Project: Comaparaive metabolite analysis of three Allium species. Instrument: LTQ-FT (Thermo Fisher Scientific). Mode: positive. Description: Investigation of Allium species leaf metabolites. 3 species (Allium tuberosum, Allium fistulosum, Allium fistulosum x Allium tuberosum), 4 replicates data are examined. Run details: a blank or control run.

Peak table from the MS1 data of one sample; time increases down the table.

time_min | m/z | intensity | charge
0.16 | 1125.651 | 6.5e3 | -
0.16 | 553.615 | 5.7e3 | -
0.18 | 1186.660 | 1.1e4 | -
0.18 | 1103.673 | 8.3e3 | -
0.18 | 553.271 | 8.1e3 | -
0.18 | 1139.728 | 3.9e3 | -
0.23 | 304.634 | 8.9e3 | -
0.25 | 811.842 | 5.6e3 | -
0.28 | 1361.714 | 6.4e3 | -
0.28 | 553.605 | 5.8e3 | -
0.28 | 810.259 | 5.6e3 | -
0.30 | 811.343 | 1.6e4 | -
0.30 | 818.985 | 1.1e4 | -
0.30 | 376.027 | 6.4e3 | -
0.30 | 609.192 | 6.0e3 | -
0.33 | 1101.733 | 1.4e4 | -
0.33 | 810.234 | 7.9e3 | -
0.35 | 821.901 | 1.9e4 | -
0.37 | 304.634 | 1.0e4 | -
0.40 | 610.319 | 7.6e3 | -
0.40 | 822.413 | 6.6e3 | -
0.42 | 376.032 | 7.3e3 | -
0.42 | 378.028 | 6.0e3 | -
0.42 | 829.912 | 5.4e3 | -
0.47 | 608.268 | 7.1e3 | -
0.50 | 307.989 | 9.8e3 | -
0.52 | 609.343 | 4.6e3 | -
0.55 | 609.230 | 1.1e4 | -
0.55 | 609.220 | 1.1e4 | -
0.57 | 309.991 | 2.4e4 | -
0.57 | 553.931 | 2.3e4 | -
0.57 | 822.399 | 1.6e4 | -
0.57 | 309.986 | 1.5e4 | -
0.57 | 818.902 | 1.4e4 | -
0.57 | 1125.655 | 1.3e4 | -
0.57 | 829.345 | 1.0e4 | -
0.57 | 1124.721 | 6.7e3 | -
0.57 | 1140.626 | 6.4e3 | -
0.59 | 1254.538 | 1.4e4 | -
0.59 | 810.821 | 1.1e4 | -
0.59 | 626.346 | 1.1e4 | -
0.59 | 554.265 | 7.9e3 | -
0.59 | 810.781 | 6.4e3 | -
0.64 | 541.282 | 2.0e4 | -
0.64 | 810.807 | 9.5e3 | -
0.67 | 313.992 | 3.5e4 | -
0.67 | 540.605 | 2.1e4 | -
0.67 | 553.254 | 1.9e4 | 3
0.67 | 810.294 | 1.6e4 | -
0.67 | 810.320 | 1.6e4 | -
0.67 | 818.399 | 1.2e4 | -
0.67 | 810.499 | 1.0e4 | -
0.67 | 307.989 | 8.8e3 | -
0.67 | 376.032 | 8.3e3 | -
0.69 | 1361.209 | 9.2e3 | -
0.69 | 308.999 | 5.3e3 | -
0.71 | 570.818 | 7.0e3 | -
0.71 | 610.317 | 5.8e3 | -
0.74 | 607.257 | 7.4e3 | -
0.76 | 1119.731 | 1.6e4 | -
0.76 | 547.927 | 6.4e3 | -
0.79 | 310.997 | 5.5e3 | -
0.81 | 378.028 | 5.4e3 | -
0.84 | 1219.523 | 5.5e3 | -
0.86 | 810.277 | 6.3e3 | -
0.89 | 1116.562 | 7.4e3 | -
0.91 | 267.952 | 4.6e4 | -
0.91 | 821.409 | 1.5e4 | -
0.93 | 540.605 | 6.6e3 | -
0.96 | 553.272 | 8.6e3 | -
0.96 | 1253.491 | 5.3e3 | -
0.96 | 1102.779 | 4.6e3 | -
1.01 | 1139.697 | 6.8e3 | -
1.03 | 380.033 | 3.8e4 | -
1.03 | 811.388 | 2.9e4 | -
1.03 | 1141.663 | 1.6e4 | -
1.03 | 376.033 | 1.1e4 | -
1.03 | 1081.559 | 1.0e4 | -
1.03 | 378.040 | 7.1e3 | -
1.06 | 308.004 | 4.8e4 | -
1.06 | 1101.734 | 1.4e4 | -
1.06 | 1495.679 | 9.7e3 | -
1.06 | 1361.713 | 9.1e3 | -
1.08 | 1101.667 | 2.7e4 | 1
1.08 | 829.374 | 1.5e4 | -
1.08 | 812.920 | 1.1e4 | -
1.08 | 1123.720 | 9.7e3 | -
1.11 | 312.998 | 2.4e4 | -
1.11 | 609.313 | 2.3e4 | -
1.11 | 379.039 | 1.7e4 | -
1.13 | 553.932 | 2.0e4 | -
1.13 | 821.906 | 1.9e4 | -
1.13 | 1185.654 | 1.6e4 | -
1.13 | 609.230 | 1.5e4 | -
1.13 | 1124.651 | 1.3e4 | -
1.13 | 540.605 | 1.2e4 | 3
1.13 | 810.274 | 8.7e3 | 2
1.13 | 812.994 | 8.3e3 | -
1.13 | 609.334 | 8.2e3 | -
1.13 | 818.398 | 8.1e3 | 2
1.13 | 282.003 | 6.8e3 | -
1.13 | 1360.707 | 5.4e3 | -
1.13 | 1219.520 | 5.4e3 | -
1.13 | 310.018 | 3.7e3 | -
1.15 | 829.876 | 1.7e4 | -
1.15 | 609.220 | 1.2e4 | -
1.15 | 986.314 | 1.2e4 | -
1.23 | 810.823 | 4.7e3 | -
1.25 | 553.589 | 1.1e4 | -
1.25 | 1362.767 | 1.1e4 | -
1.25 | 609.327 | 8.1e3 | -
1.25 | 1361.213 | 7.9e3 | -
1.28 | 811.037 | 3.9e3 | -
1.30 | 312.999 | 2.4e4 | -
1.30 | 609.212 | 6.9e3 | -
1.33 | 829.374 | 1.3e4 | -
1.33 | 609.182 | 3.5e3 | -
1.35 | 1123.648 | 2.4e4 | -
1.35 | 608.269 | 7.5e3 | -
1.37 | 380.033 | 3.6e4 | -
1.37 | 820.155 | 1.3e4 | -
1.37 | 304.634 | 8.4e3 | -
1.37 | 810.282 | 7.9e3 | -
1.37 | 810.513 | 6.5e3 | -
1.40 | 553.931 | 2.3e4 | -
1.40 | 810.271 | 9.0e3 | -
1.40 | 311.987 | 8.3e3 | -
1.40 | 554.265 | 8.3e3 | -
1.42 | 540.605 | 8.0e3 | -
1.42 | 1495.681 | 7.8e3 | -
1.45 | 570.318 | 8.1e3 | -
1.45 | 309.986 | 8.0e3 | -
1.47 | 818.398 | 7.9e3 | -
1.50 | 307.997 | 4.3e4 | -
1.50 | 380.033 | 3.5e4 | -
1.50 | 810.482 | 1.8e4 | -
1.50 | 810.321 | 1.2e4 | -
1.50 | 811.890 | 1.0e4 | -
1.50 | 378.029 | 7.7e3 | -
1.50 | 1218.605 | 7.5e3 | -
1.50 | 811.007 | 5.4e3 | -
1.50 | 609.191 | 5.1e3 | -
1.50 | 609.112 | 4.8e3 | -
1.52 | 267.951 | 5.0e4 | -
1.52 | 553.589 | 9.6e3 | -
1.54 | 611.498 | 5.8e3 | -
1.54 | 380.039 | 4.5e3 | -
1.59 | 1081.558 | 1.1e4 | -
1.59 | 1361.709 | 7.0e3 | -
1.62 | 834.912 | 1.4e4 | -
1.62 | 609.220 | 9.5e3 | -
1.62 | 1336.883 | 8.6e3 | -
1.62 | 1140.623 | 6.6e3 | -
1.64 | 265.950 | 6.1e3 | -
1.64 | 308.999 | 5.3e3 | -
1.67 | 811.474 | 6.3e3 | -
1.67 | 1115.093 | 5.9e3 | -
1.67 | 610.317 | 5.9e3 | -
1.67 | 829.913 | 4.5e3 | -
1.69 | 1123.717 | 1.5e4 | -
1.69 | 1186.657 | 1.3e4 | -
1.69 | 571.330 | 1.3e4 | -
1.72 | 609.208 | 5.6e3 | -
1.74 | 308.004 | 4.6e4 | -
1.74 | 818.985 | 1.1e4 | -
1.77 | 313.993 | 1.9e4 | -
1.77 | 377.042 | 1.2e4 | -
1.79 | 613.278 | 6.9e3 | -
1.79 | 310.996 | 3.9e3 | -
1.81 | 1115.522 | 1.0e4 | -
1.81 | 307.989 | 7.0e3 | -
1.84 | 1103.670 | 1.3e4 | -
1.84 | 1102.738 | 1.1e4 | -
1.84 | 1139.694 | 6.4e3 | -
1.84 | 1080.858 | 5.7e3 | -
1.86 | 821.399 | 1.6e4 | -
1.86 | 812.922 | 1.2e4 | -
1.86 | 810.295 | 1.1e4 | -
1.86 | 609.220 | 1.0e4 | -
1.86 | 1217.601 | 9.4e3 | -
1.86 | 376.043 | 9.2e3 | -
1.86 | 1220.569 | 7.9e3 | -
1.86 | 810.270 | 7.6e3 | 2
1.86 | 1125.652 | 7.6e3 | -
1.86 | 1361.212 | 6.7e3 | -
1.89 | 810.821 | 1.0e4 | -
1.89 | 812.993 | 7.6e3 | -
1.89 | 609.331 | 3.9e3 | -
1.91 | 378.040 | 7.5e3 | -
1.94 | 1186.660 | 9.5e3 | -
1.94 | 626.345 | 7.1e3 | -
1.94 | 1140.622 | 6.9e3 | -
1.94 | 609.198 | 5.4e3 | -
1.94 | 810.220 | 3.6e3 | -
1.96 | 829.374 | 1.3e4 | -
1.96 | 1217.639 | 5.4e3 | -
1.96 | 810.487 | 5.4e3 | -
1.96 | 311.005 | 5.0e3 | -
1.99 | 810.807 | 7.2e3 | -
2.03 | 810.321 | 9.9e3 | -
2.03 | 376.033 | 8.7e3 | -
2.06 | 843.438 | 5.3e3 | -
2.08 | 609.216 | 9.4e3 | -
2.11 | 610.316 | 1.1e4 | -
2.11 | 1218.602 | 8.0e3 | -
2.11 | 307.989 | 7.1e3 | -
2.11 | 1123.753 | 7.1e3 | -
2.11 | 810.986 | 5.6e3 | -
2.13 | 608.269 | 9.6e3 | -
2.13 | 308.999 | 4.8e3 | -
2.16 | 1123.717 | 1.1e4 | -
2.16 | 818.398 | 1.1e4 | -
2.16 | 309.986 | 7.7e3 | -
2.21 | 1114.520 | 1.1e4 | -
2.21 | 1081.555 | 8.9e3 | -
2.23 | 1254.539 | 1.3e4 | -
2.23 | 1101.734 | 1.2e4 | 1
2.23 | 818.899 | 8.0e3 | -
2.28 | 613.278 | 7.5e3 | -
2.30 | 307.989 | 1.2e4 | -
2.33 | 380.032 | 4.8e4 | -
2.33 | 609.312 | 4.1e4 | -
2.33 | 553.931 | 3.3e4 | -
2.33 | 313.992 | 2.8e4 | -
2.33 | 541.282 | 2.6e4 | -
2.33 | 1119.729 | 2.4e4 | -
2.33 | 1104.709 | 2.1e4 | -
2.33 | 269.948 | 2.0e4 | -
2.33 | 626.345 | 2.0e4 | -
2.33 | 829.374 | 1.9e4 | -
2.33 | 579.272 | 1.9e4 | -
2.33 | 812.921 | 1.8e4 | -
2.33 | 810.283 | 1.7e4 | -
2.33 | 821.399 | 1.6e4 | 1
2.33 | 1186.656 | 1.4e4 | -
2.33 | 810.797 | 1.3e4 | -
2.33 | 1361.712 | 1.1e4 | -
2.33 | 829.346 | 1.1e4 | -
2.33 | 304.634 | 1.1e4 | -
2.33 | 829.410 | 8.1e3 | -
2.33 | 610.203 | 5.3e3 | -
2.38 | 1335.876 | 6.6e3 | -
2.40 | 1115.524 | 8.2e3 | -
2.40 | 810.821 | 7.7e3 | -
2.40 | 309.986 | 7.0e3 | -
2.40 | 376.031 | 6.6e3 | -
2.40 | 609.176 | 4.9e3 | -
2.43 | 609.334 | 5.4e3 | -
2.45 | 985.321 | 7.2e3 | -
2.47 | 236.184 | 4.5e4 | -
2.47 | 553.254 | 1.1e4 | -
2.47 | 1361.208 | 8.6e3 | -
2.47 | 562.840 | 7.2e3 | -
2.47 | 378.029 | 5.7e3 | -
2.52 | 235.183 | 2.8e4 | -
2.52 | 844.461 | 1.4e4 | -
2.52 | 1362.772 | 1.1e4 | -
2.52 | 1220.571 | 9.5e3 | -
2.52 | 1218.606 | 7.8e3 | -
2.52 | 810.501 | 6.6e3 | -
2.52 | 309.000 | 5.7e3 | -
2.55 | 236.184 | 4.8e4 | -
2.55 | 309.994 | 4.5e4 | -
2.55 | 380.033 | 3.3e4 | -
2.57 | 819.418 | 3.2e4 | -
2.57 | 415.449 | 3.0e4 | -
2.57 | 553.931 | 2.3e4 | -
2.57 | 415.198 | 2.3e4 | -
2.57 | 571.330 | 2.1e4 | -
2.57 | 379.039 | 1.9e4 | -
2.57 | 810.471 | 1.7e4 | 3
2.57 | 810.295 | 1.3e4 | -
2.57 | 609.231 | 1.3e4 | -
2.57 | 540.939 | 1.2e4 | -
2.57 | 610.245 | 1.2e4 | -
2.57 | 1495.681 | 1.2e4 | -
2.57 | 570.819 | 1.1e4 | -
2.57 | 810.258 | 8.4e3 | -
2.57 | 235.213 | 5.8e3 | -
2.57 | 829.852 | 4.7e3 | -
2.60 | 610.295 | 5.0e4 | 1
2.64 | 267.952 | 4.8e4 | -
2.64 | 1081.561 | 8.8e3 | -
2.69 | 1140.624 | 5.7e3 | -
2.74 | 822.413 | 8.1e3 | -
2.77 | 609.190 | 4.5e3 | -
2.79 | 313.993 | 2.0e4 | -
2.79 | 829.876 | 1.2e4 | -
2.79 | 378.041 | 7.6e3 | -
2.79 | 1125.657 | 5.0e3 | -
2.79 | 312.002 | 4.8e3 | -
2.82 | 810.794 | 8.9e3 | -
2.86 | 821.911 | 1.9e4 | -
2.86 | 570.839 | 7.6e3 | -
2.86 | 609.211 | 7.3e3 | -
2.89 | 541.283 | 2.3e4 | -
2.89 | 553.254 | 2.1e4 | -
2.89 | 415.449 | 2.0e4 | -
2.89 | 810.471 | 1.7e4 | -
2.89 | 810.307 | 1.6e4 | -
2.89 | 810.283 | 1.3e4 | 2
2.89 | 553.271 | 1.1e4 | -
2.89 | 609.200 | 8.1e3 | -
2.91 | 810.502 | 7.4e3 | -
2.94 | 380.033 | 3.5e4 | -
2.94 | 1219.522 | 7.6e3 | -
2.94 | 1115.524 | 7.4e3 | -
2.96 | 547.937 | 1.8e4 | -
2.96 | 1362.768 | 9.0e3 | -
2.96 | 1360.702 | 6.1e3 | -
2.99 | 1101.667 | 3.0e4 | -
2.99 | 1080.223 | 2.2e4 | -
2.99 | 609.232 | 2.1e4 | -
2.99 | 540.606 | 1.9e4 | -
2.99 | 415.700 | 1.9e4 | -
2.99 | 609.220 | 1.9e4 | -
2.99 | 829.876 | 1.7e4 | -
2.99 | 818.399 | 1.4e4 | -
2.99 | 810.808 | 1.2e4 | -
2.99 | 808.409 | 1.1e4 | -
2.99 | 810.269 | 9.4e3 | -
2.99 | 829.845 | 9.1e3 | -
2.99 | 609.335 | 6.7e3 | -
3.01 | 811.891 | 9.4e3 | -
3.03 | 1116.559 | 7.5e3 | -
3.06 | 311.992 | 2.1e4 | -
3.06 | 1218.608 | 6.7e3 | -
3.06 | 611.310 | 5.4e3 | -
3.11 | 376.033 | 1.1e4 | -
3.13 | 609.314 | 3.6e4 | -
3.13 | 1080.557 | 3.3e4 | 1
3.13 | 834.411 | 2.6e4 | 2
3.13 | 553.931 | 2.4e4 | -
3.13 | 810.975 | 2.3e4 | -
3.13 | 540.940 | 2.0e4 | -
3.13 | 379.039 | 1.9e4 | -
3.13 | 816.988 | 1.9e4 | -
3.13 | 811.877 | 1.7e4 | -
3.13 | 1217.601 | 1.5e4 | -
3.13 | 810.179 | 9.9e3 | -
3.13 | 310.997 | 9.4e3 | -
3.13 | 830.376 | 8.0e3 | -
3.16 | 609.230 | 1.5e4 | -
3.16 | 609.221 | 7.8e3 | -
3.18 | 570.819 | 4.8e3 | -
3.21 | 821.408 | 1.7e4 | 1
3.21 | 820.404 | 1.2e4 | -
3.21 | 610.316 | 9.5e3 | -
3.21 | 812.388 | 6.8e3 | -
3.23 | 311.998 | 1.6e4 | -
3.25 | 810.295 | 1.1e4 | 2
3.25 | 268.954 | 8.3e3 | -
3.25 | 236.181 | 5.9e3 | -
3.28 | 378.040 | 8.4e3 | -
3.30 | 611.260 | 5.9e3 | -
3.33 | 309.986 | 1.1e4 | -
3.33 | 1362.773 | 8.4e3 | -
3.38 | 1140.622 | 7.4e3 | -
3.40 | 540.940 | 8.5e3 | -
3.40 | 613.278 | 7.0e3 | -
3.40 | 1362.211 | 5.7e3 | -
3.45 | 1116.566 | 9.5e3 | -
3.45 | 830.378 | 8.1e3 | -
3.47 | 553.588 | 1.2e4 | -
3.47 | 810.501 | 9.9e3 | -
3.47 | 1115.522 | 8.9e3 | -
3.47 | 570.317 | 8.3e3 | -
3.47 | 811.478 | 5.0e3 | -
3.50 | 810.321 | 1.1e4 | -
3.50 | 1115.096 | 5.1e3 | -
3.52 | 821.904 | 1.5e4 | -
3.55 | 609.220 | 1.1e4 | -
3.55 | 818.986 | 9.2e3 | -
3.55 | 1361.211 | 6.8e3 | -
3.55 | 267.947 | 6.5e3 | -
3.55 | 612.277 | 6.2e3 | -
3.55 | 830.304 | 5.1e3 | -
3.57 | 1114.521 | 1.0e4 | -
3.57 | 607.254 | 3.5e3 | -
3.60 | 822.401 | 1.2e4 | -
3.60 | 1220.568 | 1.0e4 | -
3.62 | 1101.769 | 4.8e3 | -
3.67 | 1218.607 | 7.4e3 | -
3.67 | 378.029 | 6.2e3 | -
3.67 | 810.239 | 4.8e3 | -
3.72 | 609.330 | 8.8e3 | -
3.72 | 1186.660 | 8.4e3 | -
3.74 | 1495.670 | 8.8e3 | -
3.74 | 304.634 | 6.8e3 | -
3.77 | 609.312 | 2.2e4 | -
3.77 | 811.887 | 1.3e4 | -
3.79 | 1116.567 | 8.8e3 | -
3.79 | 608.269 | 8.4e3 | -
3.79 | 1123.719 | 7.2e3 | 1
3.82 | 541.283 | 1.7e4 | -
3.82 | 609.232 | 1.4e4 | -
3.84 | 553.588 | 1.1e4 | -
3.84 | 1101.735 | 1.0e4 | -
3.84 | 810.291 | 7.7e3 | -
3.84 | 811.845 | 5.4e3 | -
